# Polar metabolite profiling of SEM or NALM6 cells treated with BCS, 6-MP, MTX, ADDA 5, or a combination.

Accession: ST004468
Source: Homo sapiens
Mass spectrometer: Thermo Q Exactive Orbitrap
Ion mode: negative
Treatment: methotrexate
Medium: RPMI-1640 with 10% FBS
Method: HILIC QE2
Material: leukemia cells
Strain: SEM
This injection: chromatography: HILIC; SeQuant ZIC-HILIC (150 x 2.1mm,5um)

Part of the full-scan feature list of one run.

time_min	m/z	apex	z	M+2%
11.67	350.054	2.0e5	-	-
11.69	293.050	2.4e5	-	-
11.69	96.960	9.5e5	-	-
11.69	149.010	8.0e5	-	-
11.69	99.009	5.6e5	-	-
11.69	135.026	5.1e5	-	-
11.69	334.023	4.5e5	-	-
11.69	423.040	2.9e5	-	-
11.69	254.980	2.7e5	-	-
11.69	368.977	2.2e5	-	-
11.69	365.018	2.2e5	1	-
11.69	337.011	1.7e5	-	-
11.72	335.043	2.4e5	-	-
11.74	359.074	3.2e5	-	-
11.74	517.997	2.8e5	-	-
11.77	88.988	8.1e5	-	-
11.77	135.026	4.9e5	-	-
11.77	126.021	2.1e5	-	-
11.79	333.047	1.7e5	-	-
11.79	94.981	2.7e6	-	-
11.79	337.022	5.0e5	1	-
11.79	440.998	3.4e5	1	-
11.79	134.990	2.3e5	-	-
11.79	450.089	2.1e5	1	-
11.79	265.057	1.7e5	-	-
11.81	439.035	4.6e5	-	-
11.82	96.960	1.1e6	-	-
11.82	100.988	1.1e6	-	-
11.82	365.036	4.0e5	1	9
11.82	348.058	3.3e5	-	-
11.82	285.025	2.8e5	-	-
11.82	353.054	2.2e5	-	-
11.82	179.021	2.2e5	-	-
11.82	323.061	2.1e5	-	-
11.82	383.017	1.9e5	-	-
11.82	343.031	1.8e5	-	-
11.84	424.042	2.1e6	-	-
11.84	406.044	8.4e5	1	-
11.84	367.051	2.8e5	-	-
11.84	578.961	9.3e5	1	15
11.84	381.049	2.4e5	1	-
11.84	417.053	2.2e5	-	-
11.84	381.079	2.0e5	1	-
11.84	405.048	2.0e5	-	-
11.86	546.987	2.0e5	-	-
11.87	267.036	1.0e6	1	2
11.87	313.004	6.9e5	1	7
11.87	99.009	5.2e5	-	-
11.87	193.036	2.3e5	-	-
11.87	312.008	1.8e5	-	-
11.89	409.099	1.0e6	1	-
11.89	96.960	1.2e6	-	-
11.89	441.050	1.2e6	1	4
11.89	362.085	9.2e5	1	-
11.89	383.064	2.5e5	1	-
11.89	148.035	2.1e5	-	-
11.89	611.147	2.1e5	-	-
11.89	328.980	1.9e5	-	-
11.89	572.123	1.8e5	-	-
11.92	100.988	2.4e6	1	-
11.92	87.009	2.2e6	-	-
11.92	397.062	2.1e5	-	-
11.94	279.036	3.3e5	-	-
11.94	88.985	2.4e5	-	-
11.94	284.990	2.2e5	-	-
11.94	134.049	1.9e5	-	-
11.94	737.998	1.8e5	-	-
11.96	443.014	9.2e5	-	-
11.97	424.055	1.8e6	1	-
11.97	304.996	1.7e6	1	-
11.97	409.044	9.6e5	-	-
11.97	242.031	7.4e5	-	-
11.97	423.058	5.6e5	-	-
11.97	304.000	4.3e5	-	-
11.97	233.011	4.3e5	-	-
11.97	262.025	2.4e5	-	-
11.97	408.047	2.2e5	-	-
11.97	173.027	2.0e5	-	-
11.97	244.015	1.9e5	-	-
11.97	324.058	1.8e5	-	-
11.98	306.015	2.3e6	-	-
11.98	263.022	1.0e6	1	-
11.98	245.011	4.9e5	1	-
11.99	322.972	1.3e6	1	5
11.99	336.057	8.6e5	1	-
11.99	201.053	6.3e5	-	-
11.99	418.960	4.8e5	1	-
11.99	235.027	4.3e5	-	-
11.99	150.953	1.8e5	-	-
11.99	161.028	1.8e5	-	-
12.02	292.068	5.0e5	1	-
12.02	305.063	5.0e5	1	-
12.02	340.982	4.0e5	1	-
12.02	202.942	3.0e5	-	-
12.02	617.155	2.6e5	1	8
12.02	270.992	2.5e5	-	-
12.02	200.954	2.4e5	-	-
12.02	306.998	2.0e5	-	-
12.02	277.018	1.8e5	-	-
12.02	410.991	1.7e5	-	-
12.03	588.076	2.4e5	1	-
12.04	128.969	7.1e5	-	-
12.04	132.996	4.0e5	-	-
12.04	290.948	4.0e5	-	-
12.04	278.015	3.4e5	-	-
12.04	154.949	2.9e5	-	-
12.04	226.933	2.6e5	-	-
12.04	204.981	2.2e5	-	-
12.04	321.008	2.1e5	-	-
12.06	221.939	3.0e5	-	-
12.06	299.917	2.9e5	-	-
12.06	364.053	1.7e6	1	3
12.06	133.016	1.7e6	-	-
12.06	103.004	4.4e5	-	-
12.06	296.026	3.5e5	-	-
12.06	88.985	3.4e5	-	-
12.06	110.971	3.2e5	-	-
12.06	89.010	2.5e5	-	-
12.06	300.914	2.2e5	-	-
12.06	273.006	2.2e5	-	-
12.06	149.956	2.2e5	-	-
12.06	320.991	2.1e5	1	-
12.06	289.001	2.1e5	-	-
12.06	215.057	2.0e5	-	-
12.09	155.036	1.8e5	-	-
12.14	335.062	1.1e6	-	-
12.14	200.966	2.3e5	-	-
12.14	210.973	2.2e5	-	-
12.19	72.993	3.0e5	-	-
12.21	594.927	3.0e5	1	21
12.24	206.003	5.0e5	1	-
12.24	302.967	2.1e5	-	-
12.26	235.010	8.9e5	1	-
12.26	118.943	2.8e5	-	-
12.26	98.956	2.4e5	-	-
12.26	320.063	2.2e5	-	-
12.26	169.015	2.0e5	-	-
12.28	504.930	1.6e6	-	-
12.28	251.962	7.3e5	2	-
12.28	231.015	3.1e5	-	-
12.29	124.018	9.7e5	-	-
12.29	194.928	8.9e5	-	-
12.29	402.995	6.3e5	1	-
12.29	186.005	5.6e5	-	-
12.29	216.910	4.3e5	-	-
12.29	442.018	3.9e5	1	-
12.29	392.904	3.2e5	1	13
12.31	362.085	3.5e5	-	-
12.31	506.928	2.4e5	1	-
12.31	135.031	2.6e6	-	-
12.31	505.933	4.0e5	-	-
12.31	142.016	3.7e5	-	-
12.31	174.042	2.1e5	-	-
12.34	391.033	2.2e5	-	-
12.34	78.959	2.0e5	-	-
12.36	440.049	2.9e5	-	-
12.36	415.956	2.8e5	-	-
12.36	365.037	3.5e5	-	-
12.36	290.968	2.7e5	-	-
12.39	124.018	2.1e6	1	-
12.39	123.010	1.4e6	1	-
12.39	125.026	9.8e5	1	-
12.39	318.047	2.3e5	-	-
12.39	199.009	2.1e5	-	-
12.41	216.016	1.9e6	1	-
12.41	305.063	2.7e5	1	-
12.43	422.039	2.3e5	1	-
12.44	124.000	9.9e5	-	-
12.44	192.024	4.7e5	1	-
12.44	244.047	4.1e5	1	-
12.46	100.988	1.8e5	-	-
12.51	338.989	3.7e5	-	-
12.51	163.026	2.4e6	1	-
12.51	111.010	1.6e6	1	-
12.53	310.989	2.4e5	-	-
12.54	604.071	2.2e5	1	5
12.59	402.012	2.1e5	-	-
12.62	481.978	1.6e6	1	3
12.62	503.946	4.1e5	1	-
12.64	108.005	5.1e5	-	-
12.64	201.041	2.1e5	-	-
12.64	219.015	2.0e5	-	-
12.67	251.470	5.0e5	2	-
12.67	274.057	2.8e5	-	-
12.67	449.058	2.5e5	1	-
12.67	333.047	1.8e5	-	-
12.69	421.063	3.6e5	1	-
12.69	122.993	1.5e6	-	-
12.72	381.049	1.5e6	1	3
12.72	382.063	5.0e5	1	-
12.72	337.042	4.3e5	1	-
12.72	363.038	3.9e5	-	-
12.72	360.058	2.6e5	1	-
12.72	344.977	2.5e5	-	-
12.72	286.068	2.5e5	1	-
12.72	359.026	2.3e5	1	-
12.72	137.037	1.9e5	-	-
12.74	247.010	5.0e5	1	-
12.74	108.005	1.5e6	-	-
12.74	197.915	4.4e5	-	-
12.74	153.991	4.2e5	-	-
12.74	166.016	3.3e5	-	-
12.74	140.037	2.7e5	-	-
12.76	380.053	3.2e5	-	-
12.77	304.079	4.4e5	-	-
12.77	458.903	3.1e5	1	59
12.77	154.048	2.7e5	-	-
12.77	123.996	2.2e5	-	-
12.77	330.047	2.0e5	-	-
12.77	184.026	2.0e5	-	-
12.79	198.987	1.2e6	-	-
12.79	390.068	4.3e5	1	-
12.82	151.995	1.9e6	1	36
12.82	135.988	9.8e5	-	-
12.82	136.995	8.1e5	-	-
12.82	319.031	7.4e5	-	-
12.82	125.008	3.1e5	-	-
12.82	109.009	2.3e5	-	-
12.82	110.001	1.9e5	-	-
12.84	110.992	2.1e6	-	-
12.84	197.980	1.3e6	-	-
12.84	197.914	8.2e5	-	-
12.84	124.995	8.1e5	-	-
12.84	107.992	7.1e5	-	-
12.84	168.985	6.2e5	-	-
12.84	197.975	5.9e5	-	-
12.84	418.963	4.3e5	1	5
12.84	291.036	2.3e5	-	-
12.84	167.990	2.2e5	-	-
12.87	138.987	6.6e5	-	-
12.87	87.009	6.5e5	-	-
12.87	198.064	6.0e5	-	-
12.87	139.995	3.2e5	-	-
12.87	154.050	2.5e5	-	-
12.87	372.058	1.9e5	1	-
12.89	197.978	1.7e6	-	-
12.89	461.058	1.1e6	1	5
12.89	219.969	5.2e5	-	-
12.89	388.945	2.3e5	-	-
12.89	177.041	2.0e5	-	-
12.89	233.031	1.8e5	-	-
12.91	259.046	2.4e5	1	-
12.92	287.041	3.1e5	-	-
12.92	236.998	2.8e5	-	-
12.92	267.072	2.5e5	-	-
12.92	197.972	2.4e5	-	-
12.92	251.041	2.3e5	-	-
12.94	169.993	1.1e6	1	-
12.94	128.037	6.2e5	-	-
12.94	339.057	3.7e5	-	-
12.97	153.992	3.9e5	-	-
12.97	215.978	3.1e5	-	-
12.97	331.031	1.7e5	1	-
12.99	80.965	7.9e5	-	-
12.99	349.042	3.5e5	1	-
12.99	197.916	3.5e5	-	-
13.02	226.019	3.3e5	-	-
13.04	304.031	1.9e5	-	-
13.07	96.970	3.5e5	-	-
13.07	260.041	1.7e5	-	-
13.09	516.966	2.2e5	-	-
13.12	236.933	1.9e5	-	-
13.14	256.955	8.3e5	1	-
13.14	427.054	4.6e5	1	-
13.14	221.031	1.9e5	-	-
13.14	116.000	1.8e5	-	-
13.16	278.980	2.4e5	1	-
13.19	87.009	7.5e5	-	-
13.19	128.037	5.1e5	-	-
13.19	138.966	4.5e5	-	-
13.21	337.042	1.2e6	1	-
13.22	172.026	7.1e5	-	-
13.22	96.960	6.9e5	-	-
13.27	521.984	1.4e6	-	-
13.27	118.989	2.3e5	-	-
13.29	271.473	2.5e5	-	-
13.29	579.028	3.0e5	1	-
13.31	543.952	6.5e5	1	-
13.32	409.044	2.1e5	-	-
13.34	141.021	8.8e5	1	-
13.37	312.036	3.2e5	1	2
13.40	219.015	7.1e5	1	-
13.45	345.058	6.2e5	1	-
13.45	349.042	2.9e5	-	-
13.50	289.020	2.0e5	1	-
13.60	75.009	3.1e5	-	-
13.60	303.036	2.0e5	1	-
13.62	205.000	2.0e5	-	-
13.65	187.967	1.9e5	-	-
13.73	337.042	1.0e6	1	3
13.80	99.009	3.9e5	-	-
13.83	117.021	3.5e5	-	-
13.83	394.063	3.1e5	1	2
14.00	345.058	5.4e5	-	-
14.00	319.031	3.3e5	-	-
14.01	173.010	3.7e5	1	-
14.03	418.030	4.3e5	-	-
14.03	342.045	1.3e6	1	3
14.03	128.037	8.1e5	1	-
14.03	111.010	7.6e5	1	-
14.03	216.052	5.8e5	1	-
14.03	663.117	3.8e5	1	9
14.03	373.042	3.8e5	1	-
14.03	440.011	2.5e5	1	-
14.03	196.062	1.8e5	-	-
14.06	240.052	2.5e6	1	2
14.06	110.026	8.5e5	1	-
14.06	159.529	3.2e5	-	-
14.06	284.041	3.0e5	1	-
14.06	364.027	3.0e5	-	-
14.06	172.063	2.4e5	-	-
14.06	146.047	1.7e5	-	-
14.08	335.062	7.9e5	1	5
14.08	273.062	5.8e5	1	-
14.13	217.036	2.3e5	-	-
14.16	275.041	2.5e5	1	-
14.60	347.026	1.1e6	1	3
14.70	185.988	2.4e5	1	-
14.75	369.198	1.9e5	1	-
14.75	188.021	1.7e5	-	-
14.80	131.084	1.5e6	-	-
14.80	138.095	4.0e5	-	-
14.80	195.087	4.0e5	-	-
14.82	183.114	1.1e6	-	-
14.82	178.061	3.6e5	1	-
14.90	116.930	1.2e6	-	-
14.95	194.907	6.3e5	-	-
14.99	519.050	3.1e5	1	-
15.08	254.982	2.9e5	1	-
15.13	229.977	2.7e5	-	-
15.20	94.981	2.3e6	-	-
15.31	170.011	6.2e5	-	-
15.44	214.000	1.2e6	-	-
15.75	390.032	1.8e5	1	-
15.87	378.988	8.3e5	-	-
15.92	366.971	2.9e5	1	-
15.92	432.942	2.8e5	1	7
15.95	168.985	2.1e5	-	-
15.97	322.981	2.6e5	1	-
15.98	128.037	4.3e5	-	-
16.16	166.056	1.7e5	-	-
16.23	335.008	2.2e5	1	6
16.24	141.003	2.3e5	1	-
16.52	128.037	4.1e5	-	-
16.64	363.978	8.7e5	1	5
16.70	135.031	6.7e5	-	-
16.75	118.944	3.1e5	-	-
16.78	127.005	2.5e5	-	-
16.96	96.960	3.9e5	-	-
17.06	94.981	2.1e6	-	-
17.06	128.037	3.9e5	-	-
17.17	80.965	5.8e5	-	-
17.45	91.022	2.9e5	-	-
17.53	128.037	4.1e5	-	-
17.61	172.959	3.6e5	-	-
17.61	154.949	2.5e5	-	-
17.71	80.965	5.6e5	-	-
17.74	101.025	3.1e5	-	-
17.76	75.009	2.5e5	-	-
18.18	180.959	1.8e5	1	-
18.28	94.993	2.0e5	-	-
18.38	80.965	6.3e5	-	-
18.41	80.012	3.4e5	-	-
18.45	365.993	2.7e5	-	-
18.46	94.981	2.1e6	-	-
18.46	127.005	2.5e5	-	-
18.48	129.021	4.5e5	-	-
18.53	162.954	5.2e5	-	-
18.53	122.973	2.5e5	-	-
18.53	162.951	1.9e5	-	-
18.56	156.014	2.4e5	-	-
18.58	180.927	1.1e6	-	-
18.58	246.942	2.0e5	-	-
18.61	122.964	2.5e5	-	-
18.61	898.710	2.1e5	-	-
18.61	79.865	2.1e5	-	-
18.63	246.898	1.3e6	-	-
18.63	182.924	3.6e5	-	-
18.63	394.852	3.5e5	-	-
18.63	873.382	2.4e5	-	-
18.65	286.891	1.2e6	-	-
18.65	392.855	9.2e5	-	-
18.65	352.863	1.2e6	-	-
18.65	162.954	8.3e5	-	-
18.65	228.944	7.1e5	-	-
18.65	237.933	6.3e5	-	-
18.65	164.979	6.1e5	-	-
18.65	288.888	4.8e5	-	-
18.65	567.831	4.1e5	-	-
18.65	188.931	3.0e5	-	-
18.65	484.851	2.6e5	-	-
18.67	420.864	2.5e5	-	-
18.68	140.979	2.7e6	-	-
18.68	82.975	1.3e6	-	-
18.68	256.927	7.6e5	-	-
18.68	983.676	6.5e5	-	-
18.68	220.919	5.4e5	-	-
18.68	163.016	4.9e5	-	-
18.68	792.745	4.8e5	-	-
18.68	248.895	4.7e5	-	-
